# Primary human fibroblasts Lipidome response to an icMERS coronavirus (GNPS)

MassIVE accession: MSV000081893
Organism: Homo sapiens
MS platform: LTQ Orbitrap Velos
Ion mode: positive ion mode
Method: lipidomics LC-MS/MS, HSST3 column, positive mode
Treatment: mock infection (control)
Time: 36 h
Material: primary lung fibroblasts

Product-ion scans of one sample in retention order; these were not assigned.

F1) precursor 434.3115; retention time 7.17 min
97.0646: 4, 98.9840: 4, 99.0439: 7, 105.0697: 46, 106.0732: 23, 107.0762: 7, 115.0751: 66, 121.0647: 12, 122.0680: 8, 123.1164: 4, 143.0696: 20, 202.1066: 7, 245.1514: 8, 292.2013: 63, 374.2424: 10, 376.2583: 100, 392.2521: 6, 434.3116: 49

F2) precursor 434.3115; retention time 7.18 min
292.2205: 23, 350.2872: 6, 371.2224: 11, 374.2507: 5, 376.3040: 70, 387.3058: 5, 388.2489: 31, 389.2113: 100, 390.0820: 5, 392.2261: 44, 402.2137: 4, 416.2855: 25, 417.2203: 21

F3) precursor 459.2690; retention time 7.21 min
123.1475: 15, 277.2072: 44, 309.2057: 25, 321.1271: 38, 327.1830: 16, 329.1764: 27, 357.3066: 14, 371.2305: 18, 373.1746: 20, 383.3109: 16, 399.2919: 25, 401.3179: 32, 403.2423: 50, 424.3148: 19, 427.3014: 70, 440.3981: 30, 441.3362: 100, 442.3284: 79

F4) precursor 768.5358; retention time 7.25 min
381.3745: 36, 393.2589: 70, 441.2979: 30, 442.4006: 25, 525.6146: 28, 558.3037: 36, 581.7933: 27, 616.3661: 24, 670.5739: 43, 687.5725: 51, 688.4888: 26, 721.5502: 25, 724.4412: 51, 732.8429: 45, 733.6270: 42, 750.2411: 100, 751.3844: 73, 768.5333: 33

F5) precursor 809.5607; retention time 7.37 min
387.2559: 6, 416.2350: 15, 434.2448: 100, 623.8461: 6, 624.6510: 24, 671.1816: 6, 677.4980: 11, 691.4926: 8, 705.5966: 6, 751.3716: 8, 756.6492: 6, 765.5300: 6, 773.6310: 17, 774.3586: 8, 777.5674: 6, 785.4617: 6, 791.6837: 21, 792.5211: 16

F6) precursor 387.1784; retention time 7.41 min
105.0638: 100, 119.0301: 7, 126.9721: 14, 145.0041: 4, 233.0159: 5, 245.0768: 4, 263.0630: 19, 265.0536: 11, 281.0338: 47, 369.1556: 5

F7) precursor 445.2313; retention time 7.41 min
216.1075: 5, 252.1939: 5, 275.1832: 4, 291.1660: 6, 294.8470: 4, 327.2034: 4, 341.0919: 7, 369.2465: 7, 371.2157: 7, 376.3477: 7, 385.2965: 6, 410.3582: 4, 413.3701: 6, 427.2976: 6, 428.3072: 16, 429.1703: 100, 429.9824: 7, 436.7033: 14

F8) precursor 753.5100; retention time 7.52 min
376.2579: 66, 377.2615: 100, 378.2641: 53

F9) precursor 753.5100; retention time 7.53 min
376.2734: 56, 377.2651: 100, 378.2607: 62

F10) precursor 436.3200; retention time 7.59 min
376.3128: 28, 377.3131: 100, 378.3440: 12, 418.3154: 5, 419.2361: 20

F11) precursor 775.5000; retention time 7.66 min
171.1375: 14, 398.2404: 58, 399.2434: 100, 400.2462: 57

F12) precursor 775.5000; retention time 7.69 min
398.2640: 59, 399.2374: 100, 400.2513: 62, 758.5082: 9

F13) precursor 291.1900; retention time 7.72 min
149.0329: 15, 163.1173: 12, 169.1272: 11, 179.0484: 11, 189.0891: 9, 209.1169: 56, 221.0354: 9, 227.2232: 9, 231.1423: 16, 233.1690: 17, 235.0769: 9, 245.1653: 17, 247.1911: 9, 249.1806: 15, 255.2420: 22, 263.1662: 17, 273.2002: 100, 274.1989: 35

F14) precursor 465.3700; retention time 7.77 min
260.2004: 4, 335.0888: 16, 353.4044: 6, 376.3411: 87, 377.3301: 77, 378.3278: 100, 391.4223: 6, 405.3004: 13, 406.3281: 5, 407.3849: 9, 409.2910: 5, 429.4262: 4, 433.3297: 5, 447.3301: 43, 448.4203: 5

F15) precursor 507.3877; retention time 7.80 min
132.0681: 100, 376.2797: 42, 395.2658: 10, 402.3382: 5, 420.3148: 5, 447.2883: 7, 449.4603: 8, 475.3146: 6, 489.3147: 18, 490.4048: 5

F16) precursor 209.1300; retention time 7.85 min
57.0586: 27, 125.0833: 11, 126.0712: 44, 135.0886: 11, 139.0980: 6, 149.1357: 10, 151.1821: 10, 153.1194: 15, 163.1702: 8, 167.0848: 14, 173.1634: 5, 181.0856: 13, 191.1601: 100, 192.1678: 5

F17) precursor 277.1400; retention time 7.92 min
123.1183: 4, 148.9902: 100, 177.0647: 8, 189.0872: 6, 203.0548: 96, 205.0420: 46, 217.1624: 7, 219.1715: 6, 220.1516: 6, 221.0879: 11, 231.1777: 9, 233.0865: 4, 241.0850: 5, 245.1102: 5, 247.1558: 29, 249.1884: 9, 259.1473: 93

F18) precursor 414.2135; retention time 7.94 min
269.1683: 13, 313.2329: 10, 325.2377: 10, 340.2086: 13, 351.2617: 15, 353.2925: 10, 354.2579: 15, 355.3146: 9, 356.3402: 11, 367.3332: 9, 378.2426: 11, 379.2921: 29, 380.3759: 9, 381.2876: 9, 382.2967: 14, 395.2529: 17, 396.2850: 68, 397.2534: 100

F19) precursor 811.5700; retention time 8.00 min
296.1401: 15, 376.2875: 21, 398.3113: 17, 434.4330: 19, 435.2219: 33, 436.2998: 85, 604.6974: 19, 625.4814: 18, 626.5779: 100, 713.7573: 23, 723.4739: 22, 724.5096: 24, 750.8674: 19, 751.4801: 23, 752.5167: 15, 779.5059: 25, 793.5005: 53, 794.5461: 27

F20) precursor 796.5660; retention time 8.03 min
375.3275: 13, 398.2973: 23, 417.1343: 13, 421.4434: 100, 578.3157: 13, 611.6765: 23, 641.2456: 15, 665.3481: 18, 736.3156: 24, 738.3579: 21, 752.4747: 18, 753.4149: 19, 760.4807: 19, 761.5259: 33, 764.4882: 16, 774.9353: 15, 778.8016: 85, 779.7332: 19

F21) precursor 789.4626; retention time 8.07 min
105.0697: 21, 106.0730: 4, 121.0643: 16, 122.0674: 4, 133.0854: 20, 269.1515: 5, 414.2048: 100, 432.2143: 15, 604.5383: 9

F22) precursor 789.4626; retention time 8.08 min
414.2628: 100, 603.5893: 5, 604.5836: 29, 771.5513: 5, 772.5033: 50

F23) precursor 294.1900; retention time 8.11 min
209.0943: 82, 210.0782: 100, 211.0213: 26, 219.1633: 9, 220.2182: 4, 275.1804: 31, 276.2281: 27

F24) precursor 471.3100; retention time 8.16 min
102.1164: 92, 123.1266: 22, 128.0590: 5, 184.1474: 41, 265.1370: 5, 302.2265: 32, 367.2704: 4, 385.3016: 7, 411.2533: 9, 424.3687: 100, 435.3817: 5, 439.3464: 6, 453.3586: 36, 454.3374: 40

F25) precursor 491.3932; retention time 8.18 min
116.1055: 100, 171.1605: 4, 376.3159: 69, 431.3323: 10, 433.4264: 9, 455.3628: 4, 459.2945: 8, 473.3969: 23, 474.3774: 10, 482.9802: 17

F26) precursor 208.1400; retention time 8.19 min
150.1432: 10, 151.1373: 6, 161.0747: 6, 163.1725: 8, 165.1826: 4, 166.0944: 8, 176.2119: 7, 180.1468: 100, 189.2353: 14, 190.2001: 30, 191.1713: 16, 193.2095: 6

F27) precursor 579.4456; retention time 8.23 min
143.1160: 4, 144.1294: 100, 204.1731: 66, 309.2814: 15, 519.4261: 78, 521.3806: 4, 547.3935: 39, 561.3383: 11, 562.4440: 14

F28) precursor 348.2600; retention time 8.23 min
264.1335: 22, 292.2017: 5, 306.1805: 66, 348.2637: 100

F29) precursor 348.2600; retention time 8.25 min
264.1608: 26, 265.2296: 5, 292.2527: 42, 306.2362: 100, 312.3852: 6, 313.3136: 6, 316.2442: 5, 330.2617: 24, 331.2223: 18

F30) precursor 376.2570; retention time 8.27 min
209.2184: 11, 275.2094: 4, 292.3036: 5, 293.2130: 100, 293.9374: 6, 302.2010: 46, 358.3078: 80

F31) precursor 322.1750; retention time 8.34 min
171.2021: 7, 220.1246: 7, 234.1513: 8, 238.1850: 32, 247.9220: 14, 250.2268: 30, 260.2083: 7, 263.2398: 11, 264.2532: 9, 266.1687: 38, 275.2736: 8, 276.2551: 12, 277.2218: 9, 290.2625: 65, 292.2193: 7, 303.2283: 52, 304.1947: 100, 305.2733: 26

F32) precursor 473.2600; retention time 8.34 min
102.0912: 100, 103.0944: 30, 123.1166: 21, 124.1197: 11, 128.1064: 5, 184.1692: 5, 221.1508: 5, 233.1499: 4, 425.3086: 5

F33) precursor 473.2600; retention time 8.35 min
102.0742: 76, 103.0913: 27, 123.1088: 18, 184.1601: 24, 185.1552: 27, 253.3000: 19, 265.2194: 30, 303.2579: 27, 399.2793: 15, 413.3276: 25, 415.2481: 21, 425.3518: 100, 426.3498: 44, 437.2346: 22, 441.1582: 59, 454.3822: 19, 455.2815: 84, 456.2551: 34

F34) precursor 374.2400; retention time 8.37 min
288.3190: 9, 290.2063: 24, 291.3165: 10, 297.1787: 11, 298.2072: 13, 300.2313: 7, 301.1734: 7, 304.2291: 8, 311.2536: 9, 314.2414: 7, 317.3363: 21, 318.1576: 30, 328.2871: 7, 339.2884: 13, 342.2638: 10, 355.2554: 27, 356.2519: 100, 357.1925: 63

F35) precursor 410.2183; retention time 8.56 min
156.1536: 15, 254.1908: 13, 280.2536: 9, 297.1762: 17, 298.2879: 12, 308.1697: 14, 309.2179: 27, 326.2136: 13, 327.1955: 38, 335.3549: 9, 336.1927: 32, 349.3214: 10, 350.2231: 9, 376.3375: 11, 378.2573: 10, 391.3711: 42, 392.2952: 100, 393.2655: 24

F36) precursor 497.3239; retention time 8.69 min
269.0219: 8, 283.1908: 13, 361.2897: 8, 367.2166: 10, 379.3194: 12, 409.1656: 8, 410.2429: 100, 421.3291: 12, 423.3788: 20, 437.1923: 32, 439.2220: 33, 451.4475: 11, 461.3472: 12, 465.3287: 27, 478.3522: 19, 479.3107: 81, 480.3566: 34, 497.3244: 50

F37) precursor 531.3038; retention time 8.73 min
376.3133: 100, 387.3051: 39, 391.3768: 34, 399.4327: 28, 413.3960: 17, 418.4251: 33, 439.2534: 16, 455.3851: 23, 457.4493: 24, 471.3196: 68, 473.4038: 51, 484.4048: 43, 485.3527: 15, 487.4180: 16, 499.4062: 76, 501.3408: 15, 513.3124: 100, 514.3287: 58

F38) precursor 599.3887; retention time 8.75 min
158.9996: 5, 184.1159: 7, 216.0710: 81, 298.1737: 57, 302.1503: 33, 385.2763: 50, 416.2319: 47, 424.3110: 6, 467.3646: 100, 538.4912: 7, 581.4128: 6

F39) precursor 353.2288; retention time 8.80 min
123.0085: 5, 149.0480: 4, 171.0536: 24, 197.1910: 4, 237.0815: 6, 265.1512: 6, 277.2407: 5, 279.2097: 7, 293.2140: 15, 295.1780: 9, 307.2562: 18, 317.2207: 18, 321.1957: 19, 334.3734: 5, 335.2388: 100, 336.1685: 9

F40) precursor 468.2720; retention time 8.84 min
381.3190: 9, 393.3051: 15, 394.3203: 10, 405.2897: 18, 407.2139: 12, 408.2983: 15, 409.3362: 17, 410.2781: 61, 421.3923: 8, 422.2543: 14, 423.3096: 17, 432.2871: 16, 433.2569: 19, 436.2964: 22, 449.3822: 30, 450.3281: 100, 451.3205: 50, 458.8310: 9

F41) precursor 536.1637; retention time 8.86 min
147.0653: 5, 149.0445: 65, 167.0550: 15, 221.0838: 12, 223.0630: 9, 225.0424: 8, 239.0945: 7, 281.0504: 68, 299.0609: 100, 326.9650: 9, 341.0168: 8, 344.9756: 31, 359.0277: 14, 415.0355: 19

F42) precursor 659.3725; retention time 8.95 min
393.3752: 12, 473.4124: 11, 547.5560: 16, 571.5758: 11, 574.2568: 11, 585.7206: 10, 595.3688: 13, 598.9305: 11, 599.6156: 46, 601.4703: 51, 612.6115: 13, 615.2338: 17, 624.5316: 21, 627.3643: 44, 631.6408: 27, 640.7002: 25, 641.5590: 100, 642.5296: 19

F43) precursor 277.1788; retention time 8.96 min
93.0698: 17, 95.0854: 6, 109.1010: 76, 135.0801: 14, 137.0958: 23, 149.0593: 100, 155.1062: 7, 189.1269: 15, 201.1270: 5, 215.1426: 18, 217.1582: 35, 221.1167: 12, 259.1685: 25, 277.1765: 85

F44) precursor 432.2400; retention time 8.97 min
98.9840: 12, 105.0697: 53, 113.0599: 4, 121.0644: 16, 133.0855: 10, 147.0661: 4, 331.1295: 96, 348.2258: 5, 362.0291: 4, 387.1919: 100, 414.2706: 5, 415.2268: 4

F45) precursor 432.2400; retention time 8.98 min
320.9420: 5, 387.2281: 100, 414.3340: 12, 415.2703: 52

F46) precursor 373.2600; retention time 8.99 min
175.0152: 3, 231.0775: 1, 289.2017: 6, 299.1859: 15, 317.1141: 3, 355.2483: 21, 373.2586: 100

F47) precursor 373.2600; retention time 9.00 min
299.1801: 6, 313.2819: 5, 317.1133: 100, 327.2320: 6, 355.2511: 54, 356.2317: 64, 373.2557: 82

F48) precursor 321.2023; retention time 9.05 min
245.1368: 100, 245.7692: 7, 289.1996: 5, 291.2139: 10, 303.2297: 14

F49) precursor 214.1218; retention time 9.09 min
74.0576: 5, 114.1077: 4, 154.1449: 10, 158.0450: 75, 161.2017: 6, 168.1323: 9, 172.1650: 15, 178.2009: 10, 180.1451: 5, 181.2105: 11, 182.1375: 13, 196.1426: 100, 197.1125: 44

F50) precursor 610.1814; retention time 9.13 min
149.0446: 16, 167.0550: 4, 221.0840: 26, 239.0945: 15, 266.9987: 4, 281.0505: 12, 285.0090: 27, 299.0611: 21, 344.9754: 5, 355.0693: 100, 400.9839: 10, 415.0359: 9, 418.9944: 6

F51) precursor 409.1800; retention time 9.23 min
243.0239: 7, 309.2131: 6, 326.1540: 19, 327.1224: 75, 336.1132: 62, 349.1637: 5, 374.2894: 5, 390.3045: 7, 391.2584: 11, 392.2262: 100, 409.1759: 65

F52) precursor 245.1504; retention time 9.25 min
123.0633: 18, 149.1334: 31, 161.0881: 11, 173.0582: 7, 175.1369: 17, 185.1499: 4, 187.1122: 32, 189.1579: 22, 199.2185: 10, 201.1426: 17, 203.1161: 39, 213.1400: 12, 217.1324: 54, 227.1713: 100, 228.1600: 9

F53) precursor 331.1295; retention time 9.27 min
83.0403: 6, 101.0734: 4, 174.9884: 53, 181.0726: 5, 196.2423: 4, 209.1218: 5, 227.0561: 10, 231.0813: 35, 253.0021: 5, 255.0997: 4, 271.2462: 5, 275.0845: 100, 313.1989: 32, 314.2649: 5

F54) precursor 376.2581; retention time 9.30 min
209.0534: 10, 293.1737: 100, 302.1516: 52, 358.2818: 96

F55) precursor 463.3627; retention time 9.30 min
275.0068: 18, 351.0382: 16, 376.2585: 100, 407.1005: 50

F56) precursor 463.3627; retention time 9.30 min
376.2635: 100, 377.1484: 4, 388.2885: 6, 407.1059: 88, 445.2815: 13, 446.1651: 17

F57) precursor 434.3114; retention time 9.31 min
97.0646: 4, 115.0751: 50, 129.0908: 39, 184.1687: 9, 249.1592: 17, 334.2003: 12, 350.2426: 74, 376.2584: 64, 416.2893: 100, 434.3138: 19

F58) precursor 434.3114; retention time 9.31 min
376.2556: 23, 389.2809: 6, 416.2744: 100, 417.2331: 52

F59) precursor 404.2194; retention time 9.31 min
251.1606: 12, 292.2011: 24, 302.1853: 12, 320.1601: 6, 320.1959: 7, 332.1578: 4, 333.2390: 15, 334.2436: 5, 376.2583: 100, 386.2498: 8

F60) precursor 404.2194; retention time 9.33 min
302.1730: 10, 376.2633: 100, 386.2943: 11, 387.2318: 11
